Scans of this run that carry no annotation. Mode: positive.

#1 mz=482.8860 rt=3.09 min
283.8996 6.5
292.8985 5.8
368.8890 15.4
410.8447 9.3
426.8383 5.4
428.8514 23.3
446.8645 15.1
458.8453 5.6
481.2603 100.0

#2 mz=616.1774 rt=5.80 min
331.9541 3.3
393.9679 5.5
401.3612 3.0
413.9768 3.4
415.9697 2.8
421.8315 3.0
428.8457 3.3
455.9854 5.3
475.9981 6.0
477.9919 7.6
498.1359 3.0
540.0043 18.4
555.1626 3.3
557.1627 30.4
558.0167 6.9
558.1640 13.7
559.1727 5.4
614.1874 6.9
616.1783 100.0

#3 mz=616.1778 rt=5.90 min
351.9589 6.4
393.9688 8.9
420.8405 7.6
475.9934 6.2
477.9871 13.9
540.0032 31.5
557.1656 41.5
558.0164 9.0
558.1727 12.0
614.1763 7.8
616.1793 100.0

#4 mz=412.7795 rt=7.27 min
86.0977 19.2
124.9982 15.4
163.0139 34.1
184.0700 5.6
198.9661 8.4
216.9776 7.6
319.1944 20.5
320.1955 10.2
337.2045 100.0
338.2112 16.1
339.2223 20.7
341.2341 12.6
345.2064 6.8
355.2148 10.5
357.2272 8.5
359.2491 15.1
365.2363 12.4
368.8737 18.3
370.8779 7.5
386.8885 5.7

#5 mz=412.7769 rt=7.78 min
86.0984 9.9
124.9990 14.0
163.0161 13.3
181.0250 7.7
184.0720 14.0
240.0961 3.7
319.1955 23.4
320.1989 7.4
331.2170 4.3
337.2038 100.0
338.2087 13.1
339.2221 22.8
340.2231 4.4
341.2359 8.5
345.2090 6.4
354.8743 4.6
355.2154 20.3
357.2227 6.7
359.2461 10.3
365.2376 10.0
368.8878 6.3

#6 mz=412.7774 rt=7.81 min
86.0969 3.7
124.9994 15.0
162.9459 3.5
163.0156 14.9
180.9600 4.2
181.0255 6.4
184.0735 14.1
198.9633 4.1
216.9764 9.1
313.2076 3.9
319.1946 12.4
320.2013 3.7
321.2076 5.1
331.2138 9.1
337.2050 100.0
338.2106 25.2
339.2213 16.9
341.2030 3.3
341.2351 6.7
345.2100 3.6
355.2165 12.2
356.2176 4.4
357.2301 9.6
359.2485 11.2
365.2325 8.3
368.8705 5.0

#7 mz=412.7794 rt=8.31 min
86.0963 7.1
124.9999 7.1
154.9452 6.5
162.9496 5.0
163.0147 14.4
184.0699 15.1
300.8828 5.1
319.1954 21.9
320.1956 5.0
331.2227 8.4
337.2053 100.0
338.2059 15.8
339.2186 11.5
347.2244 5.6
355.2183 9.1
357.2275 10.3
359.2510 7.9
365.2361 14.6

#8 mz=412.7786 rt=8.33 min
86.0948 12.7
124.9999 7.1
163.0149 16.5
166.0605 5.2
181.0242 5.6
184.0754 9.5
216.9782 5.6
300.8851 5.3
319.1970 23.8
337.2052 100.0
338.2086 17.2
339.2211 8.4
341.2025 9.0
341.2414 18.9
347.2321 5.2
355.2157 15.8
356.2167 5.2
357.2342 6.5
359.2440 13.4
365.2315 5.8

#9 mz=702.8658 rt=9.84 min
90.9763 10.0
158.9647 21.6
184.0725 4.6
226.9520 100.0
227.9565 5.1
294.9337 4.8
312.3018 4.1
339.2858 4.6
362.9248 14.7

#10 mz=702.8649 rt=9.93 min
90.9759 8.6
158.9646 15.6
184.0722 3.4
226.9507 100.0
227.9533 5.4
294.9379 8.4
362.9252 14.4
430.9132 8.4

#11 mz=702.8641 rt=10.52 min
90.9767 4.4
129.9881 2.2
158.9629 26.5
226.9512 100.0
227.9545 5.8
228.9566 2.7
294.9427 5.4
362.9242 11.9
430.9144 7.0

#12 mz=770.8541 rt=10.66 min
90.9766 9.0
158.9647 23.9
184.0753 2.4
195.0028 5.5
226.9505 100.0
227.9546 4.9
265.9639 6.9
294.9400 8.2
362.9276 24.0
430.9163 14.7
498.9160 2.6
606.5651 2.4
768.5933 2.8

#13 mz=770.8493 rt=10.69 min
90.9741 2.9
129.9875 3.7
158.9624 13.9
195.0018 6.4
197.9785 2.5
226.9512 100.0
227.9574 3.1
265.9620 4.9
294.9351 7.0
362.9265 22.4
430.9135 9.8
768.5854 2.9

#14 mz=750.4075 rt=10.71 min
158.9641 2.0
226.9516 2.9
693.3525 2.2
709.3811 100.0
710.3842 43.2
711.3809 48.6
712.3823 15.9
713.3854 2.7

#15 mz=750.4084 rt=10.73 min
226.9512 2.2
709.3812 100.0
710.3846 48.8
711.3816 51.3
712.3837 17.8
713.3867 3.4

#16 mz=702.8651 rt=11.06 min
90.9768 9.4
158.9639 26.5
226.9503 100.0
227.9533 3.6
265.9652 2.3
294.9395 6.1
362.9258 11.8
430.9085 2.5

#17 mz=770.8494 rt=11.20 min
90.9762 3.1
129.9877 2.6
158.9636 18.5
184.0700 2.0
195.0011 4.6
226.9506 100.0
227.9555 5.3
265.9637 2.5
294.9392 8.1
362.9254 22.7
430.9124 11.2
498.9000 2.5

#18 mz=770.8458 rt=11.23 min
90.9764 3.9
158.9633 15.7
226.9508 100.0
227.9561 5.2
265.9606 5.9
294.9378 7.6
362.9252 22.3
430.9143 13.3
498.8979 2.4

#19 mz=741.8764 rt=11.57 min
90.9758 8.7
129.9875 18.7
158.9636 33.3
197.9757 15.1
226.9183 5.4
226.9510 100.0
265.9621 91.7
266.9641 8.8
294.9380 6.1
362.9276 8.3
379.9111 6.7
401.9395 16.1
430.9099 8.7
469.9230 5.3

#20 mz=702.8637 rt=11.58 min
90.9769 8.4
158.9638 29.5
226.9505 100.0
227.9537 3.3
265.9626 2.4
294.9380 3.4
362.9260 12.5
430.9121 4.5

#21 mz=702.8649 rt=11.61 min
90.9766 5.2
129.9842 3.2
158.9635 24.9
226.9509 100.0
227.9563 4.0
265.9624 3.2
294.9368 5.9
362.9262 11.7
430.9156 5.1

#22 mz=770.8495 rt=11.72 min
158.9634 18.5
226.9512 100.0
227.9559 2.1
265.9619 3.8
294.9377 7.5
362.9261 23.7
430.9117 13.5
498.9027 2.8

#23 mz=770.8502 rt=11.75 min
90.9756 2.8
129.9864 3.5
158.9633 18.0
226.9507 100.0
227.9562 2.7
265.9626 4.0
294.9398 9.6
362.9244 24.8
430.9125 15.0
498.9020 2.4

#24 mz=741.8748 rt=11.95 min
90.9751 10.1
129.9877 28.7
158.9634 18.1
184.0739 4.4
197.9744 13.0
226.9513 100.0
227.9528 5.1
265.9290 4.6
265.9621 79.9
294.9442 9.1
333.9458 8.1
362.9260 15.8
401.9376 14.3
430.9207 6.3

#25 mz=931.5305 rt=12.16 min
158.9652 2.7
226.9507 6.8
268.9781 1.9
286.9897 87.6
287.9918 5.7
288.9923 2.9
304.9991 8.5
306.0071 2.9
485.2026 2.5
524.8275 2.6
592.8117 1.8
647.2535 2.1
793.4999 2.0
929.5062 3.8
931.5294 100.0

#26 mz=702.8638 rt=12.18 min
90.9768 7.7
158.9633 22.6
226.9510 100.0
227.9545 5.2
294.9388 3.5
362.9259 15.9
430.9118 9.4

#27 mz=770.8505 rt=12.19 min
90.9765 4.6
146.9799 3.6
158.9634 15.5
226.9512 100.0
227.9535 4.0
294.9387 7.5
362.9267 25.9
430.9142 14.9
498.9041 2.5
709.5163 3.6
710.5153 2.5
768.5853 3.8

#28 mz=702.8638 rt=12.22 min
90.9755 9.0
158.9637 25.1
226.9506 100.0
227.9541 3.7
294.9397 2.6
362.9259 10.7
430.9135 5.3

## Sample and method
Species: Mus musculus
Acquired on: impact
Preparation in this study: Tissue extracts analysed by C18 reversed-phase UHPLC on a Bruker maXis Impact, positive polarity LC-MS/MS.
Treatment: Candida colonization
Material: uterus
Method: C18 RP-UHPLC positive maXis Impact
Keywords: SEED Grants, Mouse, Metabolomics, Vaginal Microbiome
